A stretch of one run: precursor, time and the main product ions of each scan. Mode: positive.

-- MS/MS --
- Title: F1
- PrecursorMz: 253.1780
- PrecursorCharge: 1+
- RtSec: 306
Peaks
x:113.0237 intensity:3, x:123.0484 intensity:7, x:151.0858 intensity:9, x:175.1219 intensity:3, x:183.0587 intensity:96, x:193.1518 intensity:8, x:195.1018 intensity:12, x:207.1623 intensity:7,
x:211.1156 intensity:4, x:217.1495 intensity:9, x:221.1476 intensity:19, x:225.1385 intensity:3, x:235.1115 intensity:100, x:235.7696 intensity:8

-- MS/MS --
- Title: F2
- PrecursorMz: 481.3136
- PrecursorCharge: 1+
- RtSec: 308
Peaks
x:157.0899 intensity:9, x:181.1974 intensity:6, x:215.0675 intensity:8, x:369.0623 intensity:5, x:371.4184 intensity:4, x:387.2554 intensity:11, x:405.2571 intensity:100, x:407.2639 intensity:5,
x:421.3063 intensity:6, x:422.4457 intensity:5, x:423.3286 intensity:62, x:449.3400 intensity:4, x:463.3798 intensity:18, x:464.3566 intensity:5

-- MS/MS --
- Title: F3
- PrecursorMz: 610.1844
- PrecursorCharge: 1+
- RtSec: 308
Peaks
x:149.0447 intensity:16, x:167.0552 intensity:4, x:221.0839 intensity:25, x:225.0426 intensity:3, x:239.0944 intensity:17, x:266.9986 intensity:3, x:281.0508 intensity:12, x:285.0093 intensity:26,
x:299.0614 intensity:21, x:344.9762 intensity:5, x:355.0694 intensity:100, x:400.9843 intensity:10, x:415.0360 intensity:10, x:418.9947 intensity:8

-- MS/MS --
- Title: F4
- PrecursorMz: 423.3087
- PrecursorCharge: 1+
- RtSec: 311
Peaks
x:213.0050 intensity:7, x:215.2148 intensity:6, x:291.2877 intensity:6, x:329.2345 intensity:8, x:335.2041 intensity:5, x:347.2315 intensity:100, x:349.2222 intensity:10, x:363.2240 intensity:19,
x:364.3839 intensity:5, x:365.2725 intensity:61, x:377.3965 intensity:5, x:391.1965 intensity:17, x:405.3179 intensity:58, x:406.3596 intensity:8

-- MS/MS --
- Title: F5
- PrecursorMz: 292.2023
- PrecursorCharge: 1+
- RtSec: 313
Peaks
x:143.0172 intensity:5, x:192.1423 intensity:9, x:209.1340 intensity:62, x:209.9903 intensity:7, x:218.2177 intensity:10, x:221.1497 intensity:100, x:222.1715 intensity:27, x:234.2650 intensity:6,
x:246.2954 intensity:5, x:256.2585 intensity:13, x:260.2266 intensity:8, x:273.2857 intensity:10, x:274.2024 intensity:84, x:275.1936 intensity:50

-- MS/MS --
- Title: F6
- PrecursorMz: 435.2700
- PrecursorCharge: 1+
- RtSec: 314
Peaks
x:98.9841 intensity:55, x:102.1275 intensity:7, x:139.0722 intensity:8, x:143.1177 intensity:100, x:151.0723 intensity:7, x:155.1175 intensity:12, x:183.0975 intensity:5, x:195.0988 intensity:6,
x:210.9494 intensity:10, x:221.1504 intensity:45, x:233.1504 intensity:44, x:265.1760 intensity:7, x:281.1826 intensity:15, x:293.1829 intensity:44

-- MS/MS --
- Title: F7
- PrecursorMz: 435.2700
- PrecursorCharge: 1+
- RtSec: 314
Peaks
x:221.2657 intensity:19, x:253.2319 intensity:38, x:265.2653 intensity:54, x:281.1842 intensity:71, x:293.1206 intensity:49, x:322.9065 intensity:42, x:324.9870 intensity:24, x:365.2913 intensity:22,
x:371.3469 intensity:33, x:375.2885 intensity:24, x:377.2707 intensity:23, x:403.3837 intensity:79, x:417.2726 intensity:100, x:418.3222 intensity:28

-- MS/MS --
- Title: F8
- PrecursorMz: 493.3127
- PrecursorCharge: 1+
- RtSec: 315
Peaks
x:97.0635 intensity:69, x:113.0602 intensity:46, x:123.0424 intensity:100, x:123.0809 intensity:55, x:137.0569 intensity:68, x:140.1436 intensity:57, x:184.1680 intensity:53, x:195.0993 intensity:75,
x:197.0781 intensity:66, x:207.0991 intensity:41, x:211.0942 intensity:43, x:255.1194 intensity:94, x:271.1147 intensity:57, x:387.2028 intensity:43

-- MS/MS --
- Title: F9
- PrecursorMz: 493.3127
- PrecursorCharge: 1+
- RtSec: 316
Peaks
x:285.1476 intensity:14, x:287.2175 intensity:14, x:343.2636 intensity:11, x:365.3272 intensity:20, x:399.2374 intensity:24, x:417.3049 intensity:15, x:419.3327 intensity:33, x:433.4345 intensity:16,
x:435.3591 intensity:85, x:457.3379 intensity:14, x:461.3738 intensity:29, x:474.4744 intensity:15, x:475.4376 intensity:100, x:476.2827 intensity:19

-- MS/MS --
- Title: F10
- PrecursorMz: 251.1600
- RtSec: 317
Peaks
x:123.0708 intensity:27, x:149.0551 intensity:5, x:151.0419 intensity:23, x:167.0750 intensity:7, x:175.0986 intensity:8, x:187.1175 intensity:9, x:191.1103 intensity:13, x:193.1889 intensity:10,
x:205.1154 intensity:12, x:209.1105 intensity:27, x:215.1089 intensity:16, x:221.1099 intensity:12, x:223.1009 intensity:12, x:233.1420 intensity:100

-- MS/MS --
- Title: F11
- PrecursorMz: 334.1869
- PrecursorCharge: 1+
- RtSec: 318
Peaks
x:99.0629 intensity:7, x:101.0585 intensity:12, x:109.1308 intensity:8, x:113.0690 intensity:13, x:115.1224 intensity:10, x:149.0995 intensity:8, x:167.0917 intensity:7, x:169.1078 intensity:14,
x:171.0583 intensity:22, x:187.1717 intensity:7, x:251.1517 intensity:16, x:299.2892 intensity:17, x:316.2550 intensity:100, x:317.2061 intensity:53

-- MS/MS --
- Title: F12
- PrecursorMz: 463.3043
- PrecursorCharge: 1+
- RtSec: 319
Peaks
x:305.1519 intensity:11, x:327.2345 intensity:6, x:329.1531 intensity:6, x:334.2408 intensity:18, x:369.1323 intensity:9, x:387.3364 intensity:14, x:389.3684 intensity:9, x:403.3358 intensity:7,
x:405.2548 intensity:30, x:427.3614 intensity:6, x:431.3055 intensity:22, x:433.4152 intensity:19, x:445.4006 intensity:57, x:446.1902 intensity:100

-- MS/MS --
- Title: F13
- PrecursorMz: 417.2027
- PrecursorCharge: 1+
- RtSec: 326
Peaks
x:255.2340 intensity:16, x:265.2170 intensity:18, x:269.2063 intensity:14, x:315.1460 intensity:35, x:329.2570 intensity:34, x:343.2322 intensity:13, x:359.2564 intensity:19, x:371.2557 intensity:15,
x:381.2917 intensity:22, x:382.3634 intensity:15, x:385.3484 intensity:34, x:398.3137 intensity:22, x:399.2807 intensity:100, x:400.2894 intensity:36

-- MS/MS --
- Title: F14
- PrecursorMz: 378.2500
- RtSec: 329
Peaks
x:99.0420 intensity:12, x:111.1212 intensity:6, x:113.0903 intensity:11, x:123.1363 intensity:8, x:157.1324 intensity:13, x:248.2183 intensity:16, x:292.3062 intensity:55, x:303.3426 intensity:10,
x:318.2446 intensity:7, x:343.2744 intensity:13, x:346.2904 intensity:11, x:359.4346 intensity:11, x:360.2782 intensity:100, x:361.2173 intensity:81

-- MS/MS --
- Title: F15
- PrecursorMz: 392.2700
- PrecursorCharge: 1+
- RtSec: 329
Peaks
x:97.0647 intensity:38, x:99.0439 intensity:34, x:113.0596 intensity:35, x:123.0807 intensity:27, x:149.0230 intensity:63, x:150.0260 intensity:36, x:287.1590 intensity:22, x:289.2026 intensity:50,
x:290.2053 intensity:36, x:307.2128 intensity:100, x:308.2161 intensity:86, x:334.2118 intensity:41, x:373.2598 intensity:26, x:374.2629 intensity:41

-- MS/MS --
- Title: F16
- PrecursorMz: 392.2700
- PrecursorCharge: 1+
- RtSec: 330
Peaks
x:99.1076 intensity:8, x:113.1477 intensity:11, x:149.0267 intensity:12, x:280.2153 intensity:13, x:289.2276 intensity:24, x:290.1866 intensity:10, x:307.3326 intensity:12, x:329.2239 intensity:20,
x:334.3268 intensity:17, x:357.2943 intensity:28, x:360.2459 intensity:9, x:373.2953 intensity:69, x:374.2915 intensity:100, x:375.3044 intensity:39

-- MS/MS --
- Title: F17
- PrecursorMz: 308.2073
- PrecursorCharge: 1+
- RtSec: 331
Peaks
x:164.1246 intensity:6, x:179.1299 intensity:4, x:180.1549 intensity:6, x:202.1967 intensity:5, x:210.1697 intensity:4, x:248.2033 intensity:4, x:250.1951 intensity:10, x:264.2242 intensity:4,
x:272.2343 intensity:4, x:273.2497 intensity:4, x:276.2305 intensity:10, x:280.2081 intensity:7, x:290.1751 intensity:100, x:291.2307 intensity:30

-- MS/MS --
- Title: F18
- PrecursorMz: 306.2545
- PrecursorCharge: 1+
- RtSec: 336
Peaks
x:208.1706 intensity:11, x:222.2698 intensity:6, x:234.1800 intensity:6, x:246.2299 intensity:19, x:248.1953 intensity:7, x:260.2313 intensity:13, x:264.2976 intensity:10, x:270.2777 intensity:10,
x:271.2101 intensity:8, x:274.2751 intensity:11, x:276.3384 intensity:8, x:278.2585 intensity:11, x:288.2105 intensity:100, x:289.1815 intensity:72

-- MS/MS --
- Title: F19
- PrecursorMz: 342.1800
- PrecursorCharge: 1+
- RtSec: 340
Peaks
x:90.9743 intensity:5, x:213.0235 intensity:13, x:214.0726 intensity:4, x:225.1970 intensity:4, x:265.1943 intensity:7, x:279.2184 intensity:6, x:282.2151 intensity:6, x:284.2729 intensity:4,
x:297.2041 intensity:8, x:306.3010 intensity:4, x:307.2657 intensity:14, x:310.2673 intensity:15, x:324.2033 intensity:48, x:325.1498 intensity:100

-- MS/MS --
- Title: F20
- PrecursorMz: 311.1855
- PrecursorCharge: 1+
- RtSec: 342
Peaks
x:122.9962 intensity:10, x:179.0368 intensity:9, x:181.0882 intensity:9, x:195.1616 intensity:10, x:223.1192 intensity:17, x:237.1086 intensity:8, x:251.1775 intensity:14, x:253.1095 intensity:22,
x:255.2155 intensity:9, x:265.2191 intensity:13, x:275.2195 intensity:14, x:279.1359 intensity:22, x:293.1410 intensity:100, x:294.0729 intensity:8

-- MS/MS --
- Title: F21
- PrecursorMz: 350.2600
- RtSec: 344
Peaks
x:102.0913 intensity:21, x:113.0600 intensity:17, x:123.0806 intensity:22, x:140.1434 intensity:35, x:149.0585 intensity:16, x:164.1069 intensity:18, x:183.1465 intensity:12, x:210.0520 intensity:15,
x:250.0836 intensity:26, x:266.1496 intensity:88, x:290.1758 intensity:14, x:292.2021 intensity:100, x:293.1852 intensity:22, x:332.1922 intensity:43

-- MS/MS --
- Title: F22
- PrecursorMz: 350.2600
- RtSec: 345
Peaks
x:250.1690 intensity:8, x:266.3105 intensity:9, x:290.2955 intensity:7, x:292.2614 intensity:45, x:293.2392 intensity:7, x:299.2979 intensity:7, x:304.2905 intensity:6, x:305.2718 intensity:7,
x:314.1567 intensity:8, x:315.2454 intensity:13, x:318.3258 intensity:12, x:322.2121 intensity:6, x:332.2567 intensity:100, x:333.2520 intensity:37

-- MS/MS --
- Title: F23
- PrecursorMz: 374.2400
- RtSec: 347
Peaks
x:255.1973 intensity:9, x:290.1589 intensity:12, x:291.1494 intensity:56, x:297.2190 intensity:12, x:311.2818 intensity:17, x:314.1682 intensity:8, x:329.2780 intensity:8, x:338.2347 intensity:9,
x:339.2217 intensity:23, x:342.3027 intensity:12, x:355.3256 intensity:8, x:356.2257 intensity:55, x:357.1783 intensity:100, x:358.0849 intensity:31

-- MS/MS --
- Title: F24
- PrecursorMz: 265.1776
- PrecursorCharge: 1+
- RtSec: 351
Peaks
x:119.0336 intensity:8, x:129.0502 intensity:9, x:137.1008 intensity:8, x:149.0131 intensity:8, x:189.1148 intensity:5, x:195.0261 intensity:41, x:205.1115 intensity:9, x:207.1311 intensity:7,
x:219.1509 intensity:18, x:223.1814 intensity:5, x:229.0701 intensity:9, x:233.1281 intensity:100, x:237.1992 intensity:6, x:247.1092 intensity:83

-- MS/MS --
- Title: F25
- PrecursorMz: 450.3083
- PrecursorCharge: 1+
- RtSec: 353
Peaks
x:292.2382 intensity:5, x:350.3206 intensity:4, x:374.3530 intensity:6, x:390.2267 intensity:8, x:391.3253 intensity:43, x:392.3172 intensity:100, x:414.3211 intensity:5, x:415.2786 intensity:10,
x:418.2241 intensity:16, x:431.4791 intensity:7, x:432.2968 intensity:39, x:433.2740 intensity:32, x:441.2760 intensity:15, x:441.9435 intensity:8

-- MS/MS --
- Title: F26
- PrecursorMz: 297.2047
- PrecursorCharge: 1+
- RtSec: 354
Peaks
x:102.0619 intensity:7, x:169.0505 intensity:2, x:195.1704 intensity:6, x:196.0696 intensity:100, x:219.1899 intensity:4, x:223.1633 intensity:2, x:227.1190 intensity:7, x:237.1909 intensity:4,
x:239.1295 intensity:3, x:251.1687 intensity:5, x:253.1737 intensity:22, x:261.2531 intensity:5, x:265.1833 intensity:29, x:279.1841 intensity:34

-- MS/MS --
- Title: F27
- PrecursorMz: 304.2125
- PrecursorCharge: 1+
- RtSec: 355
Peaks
x:99.0810 intensity:3, x:135.0810 intensity:2, x:149.0598 intensity:8, x:172.0833 intensity:3, x:220.1086 intensity:6, x:220.1447 intensity:4, x:221.1272 intensity:7, x:228.1458 intensity:6,
x:233.1505 intensity:76, x:234.1543 intensity:100, x:244.1350 intensity:3, x:277.1814 intensity:3, x:286.1375 intensity:5, x:286.1858 intensity:7

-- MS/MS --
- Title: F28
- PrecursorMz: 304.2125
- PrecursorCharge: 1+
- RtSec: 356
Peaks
x:113.0868 intensity:8, x:139.1672 intensity:8, x:169.1516 intensity:12, x:185.0766 intensity:11, x:211.0781 intensity:68, x:219.1650 intensity:9, x:228.2505 intensity:12, x:233.1609 intensity:48,
x:234.1403 intensity:49, x:237.1437 intensity:15, x:251.1322 intensity:18, x:269.2032 intensity:26, x:286.1887 intensity:100, x:287.1512 intensity:86

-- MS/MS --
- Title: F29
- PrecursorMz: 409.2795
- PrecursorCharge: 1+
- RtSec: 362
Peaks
x:277.1812 intensity:2, x:292.2619 intensity:48, x:293.2540 intensity:36, x:332.2990 intensity:10, x:333.2990 intensity:10, x:335.2351 intensity:2, x:336.2974 intensity:4, x:349.2478 intensity:4,
x:360.3074 intensity:5, x:361.3100 intensity:7, x:362.3192 intensity:3, x:377.2974 intensity:3, x:391.3469 intensity:13, x:392.3118 intensity:100

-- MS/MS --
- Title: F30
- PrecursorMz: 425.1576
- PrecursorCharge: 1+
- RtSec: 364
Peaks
x:175.0756 intensity:3, x:233.1628 intensity:4, x:251.1595 intensity:3, x:293.2562 intensity:5, x:309.2327 intensity:3, x:351.2493 intensity:6, x:365.2419 intensity:11, x:367.2890 intensity:5,
x:379.3116 intensity:3, x:390.2840 intensity:6, x:393.3913 intensity:3, x:406.4028 intensity:4, x:407.3556 intensity:18, x:408.3162 intensity:100

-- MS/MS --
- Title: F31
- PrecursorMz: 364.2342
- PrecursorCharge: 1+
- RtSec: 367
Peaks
x:123.1172 intensity:1, x:139.0728 intensity:1, x:140.1433 intensity:30, x:151.0715 intensity:1, x:164.1073 intensity:2, x:263.1753 intensity:2, x:280.1653 intensity:3, x:292.2019 intensity:8,
x:304.2057 intensity:1, x:317.2078 intensity:1, x:346.2487 intensity:100

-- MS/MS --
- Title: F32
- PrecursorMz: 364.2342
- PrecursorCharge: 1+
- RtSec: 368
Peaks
x:88.1224 intensity:12, x:99.0611 intensity:2, x:140.1304 intensity:3, x:248.2192 intensity:2, x:280.1988 intensity:4, x:292.2383 intensity:11, x:304.3122 intensity:3, x:306.2949 intensity:3,
x:318.3320 intensity:2, x:328.3715 intensity:2, x:329.2563 intensity:3, x:332.3311 intensity:2, x:346.2899 intensity:100, x:347.2142 intensity:12

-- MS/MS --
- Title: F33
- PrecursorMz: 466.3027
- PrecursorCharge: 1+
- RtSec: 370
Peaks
x:378.3917 intensity:2, x:392.3044 intensity:3, x:393.3566 intensity:3, x:406.4056 intensity:2, x:407.5022 intensity:2, x:408.3413 intensity:12, x:409.2137 intensity:4, x:410.2658 intensity:9,
x:419.3874 intensity:9, x:431.3940 intensity:2, x:434.2675 intensity:3, x:447.6539 intensity:5, x:449.2408 intensity:100, x:449.8733 intensity:5

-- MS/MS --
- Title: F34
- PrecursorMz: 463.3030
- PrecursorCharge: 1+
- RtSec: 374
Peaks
x:157.0218 intensity:16, x:305.0790 intensity:11, x:353.1946 intensity:13, x:369.1650 intensity:52, x:387.2541 intensity:36, x:403.2042 intensity:11, x:404.4261 intensity:8, x:405.2578 intensity:46,
x:427.1883 intensity:9, x:428.2302 intensity:10, x:431.2632 intensity:18, x:444.4186 intensity:15, x:445.3361 intensity:72, x:446.2466 intensity:100

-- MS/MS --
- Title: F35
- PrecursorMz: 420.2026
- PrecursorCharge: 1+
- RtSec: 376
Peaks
x:97.0650 intensity:15, x:99.0443 intensity:11, x:101.0596 intensity:9, x:115.0759 intensity:10, x:123.0804 intensity:11, x:138.0916 intensity:11, x:292.2023 intensity:36, x:304.2010 intensity:11,
x:318.1786 intensity:10, x:337.1731 intensity:10, x:344.2330 intensity:32, x:374.2432 intensity:31, x:375.2466 intensity:100, x:402.2688 intensity:13

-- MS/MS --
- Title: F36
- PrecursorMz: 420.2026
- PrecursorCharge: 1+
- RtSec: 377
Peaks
x:283.1852 intensity:13, x:292.2466 intensity:15, x:317.2997 intensity:9, x:318.2177 intensity:18, x:344.2877 intensity:33, x:362.3494 intensity:35, x:369.2572 intensity:8, x:374.2462 intensity:25,
x:375.3257 intensity:62, x:385.3140 intensity:25, x:388.3904 intensity:13, x:392.4408 intensity:10, x:402.3591 intensity:67, x:403.2150 intensity:100

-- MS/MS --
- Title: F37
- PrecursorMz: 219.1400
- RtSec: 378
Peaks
x:97.1357 intensity:3, x:135.1044 intensity:8, x:145.1030 intensity:3, x:149.1054 intensity:20, x:150.1869 intensity:3, x:159.1039 intensity:5, x:161.1549 intensity:12, x:163.1629 intensity:7,
x:173.1289 intensity:24, x:175.1668 intensity:8, x:177.1366 intensity:12, x:191.1867 intensity:18, x:201.1523 intensity:100, x:202.0010 intensity:5

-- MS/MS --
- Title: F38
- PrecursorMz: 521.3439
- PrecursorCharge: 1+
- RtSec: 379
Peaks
x:123.0194 intensity:17, x:181.0830 intensity:20, x:215.0358 intensity:81, x:339.2501 intensity:55, x:409.2941 intensity:18, x:427.3120 intensity:24, x:444.6865 intensity:19, x:445.3463 intensity:100,
x:461.2398 intensity:26, x:463.2561 intensity:98, x:489.3310 intensity:79, x:491.3820 intensity:18, x:503.3833 intensity:47, x:521.3376 intensity:44

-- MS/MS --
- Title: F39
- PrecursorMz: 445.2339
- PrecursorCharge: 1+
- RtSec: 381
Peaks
x:195.1703 intensity:8, x:255.1934 intensity:10, x:295.2030 intensity:59, x:296.2122 intensity:16, x:313.2400 intensity:5, x:329.3150 intensity:10, x:341.0706 intensity:5, x:385.2108 intensity:6,
x:387.3128 intensity:7, x:413.2159 intensity:10, x:426.3423 intensity:5, x:427.3104 intensity:17, x:428.2836 intensity:6, x:429.1555 intensity:100

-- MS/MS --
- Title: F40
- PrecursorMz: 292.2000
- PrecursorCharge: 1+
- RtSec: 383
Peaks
x:209.0694 intensity:67, x:218.1674 intensity:9, x:231.2379 intensity:8, x:232.1548 intensity:11, x:234.2342 intensity:11, x:236.2247 intensity:8, x:246.1594 intensity:9, x:250.2897 intensity:9,
x:257.2552 intensity:12, x:260.2004 intensity:11, x:264.1950 intensity:8, x:273.1379 intensity:20, x:274.1549 intensity:100, x:275.2416 intensity:33

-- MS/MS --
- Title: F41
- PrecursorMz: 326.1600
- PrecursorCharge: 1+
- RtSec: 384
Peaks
x:243.0696 intensity:48, x:252.1136 intensity:9, x:266.2486 intensity:6, x:267.2580 intensity:10, x:268.2520 intensity:8, x:280.2393 intensity:6, x:281.2060 intensity:14, x:284.2803 intensity:12,
x:291.3011 intensity:9, x:294.1965 intensity:21, x:298.2717 intensity:16, x:307.3794 intensity:8, x:308.2396 intensity:100, x:309.1946 intensity:63

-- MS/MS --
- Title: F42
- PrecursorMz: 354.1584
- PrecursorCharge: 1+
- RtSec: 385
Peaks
x:164.1908 intensity:7, x:191.0982 intensity:7, x:222.1384 intensity:10, x:256.1830 intensity:7, x:271.1663 intensity:8, x:294.3259 intensity:7, x:295.3192 intensity:8, x:296.2447 intensity:12,
x:318.2146 intensity:9, x:319.3240 intensity:8, x:322.2868 intensity:14, x:335.3115 intensity:11, x:336.2506 intensity:100, x:337.2118 intensity:30

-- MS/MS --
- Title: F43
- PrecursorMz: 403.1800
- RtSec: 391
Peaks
x:138.1376 intensity:7, x:255.2769 intensity:8, x:265.1361 intensity:11, x:266.1556 intensity:9, x:267.1304 intensity:15, x:283.1848 intensity:24, x:329.1997 intensity:16, x:343.3236 intensity:7,
x:347.3091 intensity:8, x:367.3033 intensity:7, x:371.2933 intensity:7, x:384.3650 intensity:23, x:385.2688 intensity:100, x:386.2296 intensity:42

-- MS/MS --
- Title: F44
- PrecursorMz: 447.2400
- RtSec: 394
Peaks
x:105.0697 intensity:7, x:106.0732 intensity:2, x:123.1169 intensity:4, x:181.0234 intensity:94, x:216.1225 intensity:8, x:217.1267 intensity:5, x:232.1181 intensity:5, x:255.1198 intensity:4,
x:289.1043 intensity:100, x:311.0863 intensity:5, x:387.2272 intensity:3, x:400.1943 intensity:22, x:402.2389 intensity:10, x:447.2356 intensity:27

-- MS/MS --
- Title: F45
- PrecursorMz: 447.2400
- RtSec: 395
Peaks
x:216.0692 intensity:9, x:289.1007 intensity:62, x:327.0876 intensity:7, x:387.1963 intensity:28, x:388.2244 intensity:25, x:389.2271 intensity:16, x:399.2891 intensity:8, x:400.2394 intensity:10,
x:402.3122 intensity:16, x:415.3085 intensity:12, x:428.4129 intensity:9, x:429.3063 intensity:33, x:430.1925 intensity:15, x:431.1239 intensity:100

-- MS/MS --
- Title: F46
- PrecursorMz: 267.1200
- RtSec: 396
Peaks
x:105.0386 intensity:8, x:119.1114 intensity:9, x:121.0007 intensity:30, x:123.1300 intensity:7, x:128.9675 intensity:7, x:147.0243 intensity:12, x:165.0809 intensity:5, x:169.0281 intensity:15,
x:178.0340 intensity:5, x:209.1397 intensity:9, x:211.1543 intensity:5, x:221.0753 intensity:6, x:231.1314 intensity:11, x:249.1297 intensity:100

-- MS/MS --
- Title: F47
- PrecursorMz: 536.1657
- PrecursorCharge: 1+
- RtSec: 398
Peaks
x:149.0448 intensity:51, x:167.0553 intensity:16, x:221.0839 intensity:10, x:223.0632 intensity:10, x:225.0426 intensity:4, x:239.0945 intensity:6, x:281.0510 intensity:59, x:299.0616 intensity:100,
x:309.2027 intensity:6, x:326.9655 intensity:5, x:341.0176 intensity:8, x:344.9760 intensity:25, x:359.0283 intensity:16, x:415.0361 intensity:39

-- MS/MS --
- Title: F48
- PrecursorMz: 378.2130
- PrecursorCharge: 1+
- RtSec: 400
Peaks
x:97.1190 intensity:11, x:99.0429 intensity:14, x:102.1117 intensity:23, x:112.9855 intensity:12, x:239.2845 intensity:10, x:248.1728 intensity:11, x:277.2968 intensity:11, x:292.2879 intensity:16,
x:294.1519 intensity:20, x:301.2603 intensity:11, x:304.3093 intensity:10, x:332.3220 intensity:15, x:360.2926 intensity:100, x:361.2790 intensity:78

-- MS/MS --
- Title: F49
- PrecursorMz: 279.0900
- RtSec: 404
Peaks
x:123.0799 intensity:6, x:149.0709 intensity:6, x:165.1769 intensity:4, x:193.1030 intensity:9, x:201.2030 intensity:4, x:203.1244 intensity:5, x:205.1237 intensity:15, x:219.2263 intensity:8,
x:221.2049 intensity:16, x:233.2506 intensity:8, x:243.2132 intensity:15, x:247.1695 intensity:7, x:260.3116 intensity:7, x:261.2420 intensity:100

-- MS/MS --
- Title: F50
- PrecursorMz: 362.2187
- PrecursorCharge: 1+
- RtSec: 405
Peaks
x:97.0650 intensity:6, x:209.1285 intensity:7, x:277.0701 intensity:8, x:278.0638 intensity:100, x:278.1852 intensity:7, x:279.0475 intensity:79, x:279.1703 intensity:18, x:288.0482 intensity:21,
x:288.1710 intensity:20, x:292.2021 intensity:82, x:293.1858 intensity:8, x:320.1974 intensity:17, x:344.1111 intensity:10, x:344.2336 intensity:57

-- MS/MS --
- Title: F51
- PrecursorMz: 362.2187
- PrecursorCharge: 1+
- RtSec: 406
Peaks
x:97.0188 intensity:3, x:99.0312 intensity:3, x:113.0468 intensity:3, x:122.9841 intensity:2, x:156.9995 intensity:4, x:169.0236 intensity:3, x:278.1053 intensity:3, x:279.0388 intensity:9,
x:292.2020 intensity:3, x:320.1784 intensity:3, x:343.3223 intensity:5, x:344.2454 intensity:29, x:345.1531 intensity:32, x:362.2211 intensity:100

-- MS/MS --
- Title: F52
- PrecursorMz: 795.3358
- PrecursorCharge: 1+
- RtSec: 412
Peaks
x:393.2676 intensity:37, x:409.2520 intensity:99, x:605.4626 intensity:19, x:637.5668 intensity:19, x:665.5952 intensity:24, x:675.5054 intensity:20, x:697.3839 intensity:20, x:707.4714 intensity:34,
x:735.7103 intensity:21, x:737.5239 intensity:35, x:751.3591 intensity:18, x:763.5819 intensity:26, x:777.6279 intensity:100, x:778.6307 intensity:22

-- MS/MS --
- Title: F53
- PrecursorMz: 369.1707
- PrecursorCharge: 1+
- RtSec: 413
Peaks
x:105.0803 intensity:100, x:119.0733 intensity:4, x:185.1084 intensity:4, x:227.2558 intensity:4, x:233.1547 intensity:9, x:249.1485 intensity:21, x:263.1109 intensity:7, x:281.0992 intensity:20,
x:295.2198 intensity:3, x:309.2590 intensity:8, x:311.2954 intensity:3, x:337.2502 intensity:4, x:350.3466 intensity:3, x:351.3389 intensity:16

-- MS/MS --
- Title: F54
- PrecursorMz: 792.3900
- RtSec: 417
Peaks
x:508.3647 intensity:4, x:561.6334 intensity:4, x:605.6949 intensity:15, x:606.8182 intensity:17, x:607.6639 intensity:100, x:719.9564 intensity:4, x:720.7360 intensity:5, x:732.5289 intensity:7,
x:756.9163 intensity:5, x:759.5906 intensity:4, x:760.5951 intensity:8, x:765.3517 intensity:5, x:774.4663 intensity:16, x:775.5847 intensity:7

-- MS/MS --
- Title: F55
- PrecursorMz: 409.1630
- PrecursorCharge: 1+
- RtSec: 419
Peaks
x:210.1447 intensity:7, x:292.3080 intensity:21, x:293.3018 intensity:10, x:308.2156 intensity:57, x:309.1993 intensity:24, x:349.2923 intensity:19, x:350.2677 intensity:7, x:351.3336 intensity:18,
x:363.3148 intensity:10, x:373.3577 intensity:8, x:377.2999 intensity:12, x:390.3218 intensity:43, x:391.3217 intensity:100, x:392.3179 intensity:27

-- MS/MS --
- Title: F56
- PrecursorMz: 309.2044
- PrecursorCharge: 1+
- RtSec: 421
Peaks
x:123.0590 intensity:6, x:195.1561 intensity:5, x:233.2009 intensity:6, x:235.2027 intensity:6, x:239.1066 intensity:10, x:249.1819 intensity:10, x:251.1936 intensity:12, x:253.1879 intensity:6,
x:263.2349 intensity:7, x:267.2282 intensity:9, x:273.2647 intensity:9, x:277.1786 intensity:83, x:291.1996 intensity:100, x:292.1801 intensity:6

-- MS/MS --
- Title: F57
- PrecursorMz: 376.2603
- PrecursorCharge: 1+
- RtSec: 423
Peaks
x:209.1986 intensity:12, x:275.2361 intensity:3, x:292.2936 intensity:8, x:293.2879 intensity:100, x:294.3140 intensity:6, x:302.2548 intensity:54, x:303.2238 intensity:4, x:358.3540 intensity:67,
x:359.3120 intensity:8, x:360.2793 intensity:3

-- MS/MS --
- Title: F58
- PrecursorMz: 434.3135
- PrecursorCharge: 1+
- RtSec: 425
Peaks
x:292.1805 intensity:7, x:319.3251 intensity:24, x:321.9783 intensity:3, x:332.2303 intensity:3, x:350.1322 intensity:3, x:371.2488 intensity:3, x:374.2585 intensity:4, x:376.2943 intensity:63,
x:388.2905 intensity:4, x:389.1855 intensity:25, x:392.2924 intensity:20, x:416.3230 intensity:25, x:417.2972 intensity:100, x:418.1859 intensity:3

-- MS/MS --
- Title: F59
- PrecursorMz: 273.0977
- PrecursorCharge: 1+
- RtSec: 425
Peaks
x:149.0596 intensity:58, x:173.0961 intensity:21, x:201.1272 intensity:24, x:213.1270 intensity:37, x:215.1061 intensity:78, x:217.1222 intensity:22, x:227.1065 intensity:25, x:227.1425 intensity:40,
x:231.1377 intensity:63, x:245.1168 intensity:37, x:245.1528 intensity:29, x:255.1007 intensity:26, x:255.1375 intensity:100, x:255.1738 intensity:24

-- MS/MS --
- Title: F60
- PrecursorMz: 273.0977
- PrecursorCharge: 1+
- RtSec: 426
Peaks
x:151.1260 intensity:2, x:171.1782 intensity:3, x:203.1248 intensity:10, x:213.0694 intensity:100, x:214.0016 intensity:3, x:215.1067 intensity:10, x:217.2029 intensity:7, x:227.2817 intensity:5,
x:229.2100 intensity:6, x:231.1348 intensity:12, x:241.1097 intensity:3, x:245.2184 intensity:11, x:255.1512 intensity:36, x:256.0884 intensity:5

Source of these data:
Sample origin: Homo sapiens
Instrument: LTQ Orbitrap Velos
Sample: method: lipidomics LC-MS/MS, HSST3 column, positive mode; treatment: mock infection (control); time: 36 h; material: primary lung fibroblasts
Data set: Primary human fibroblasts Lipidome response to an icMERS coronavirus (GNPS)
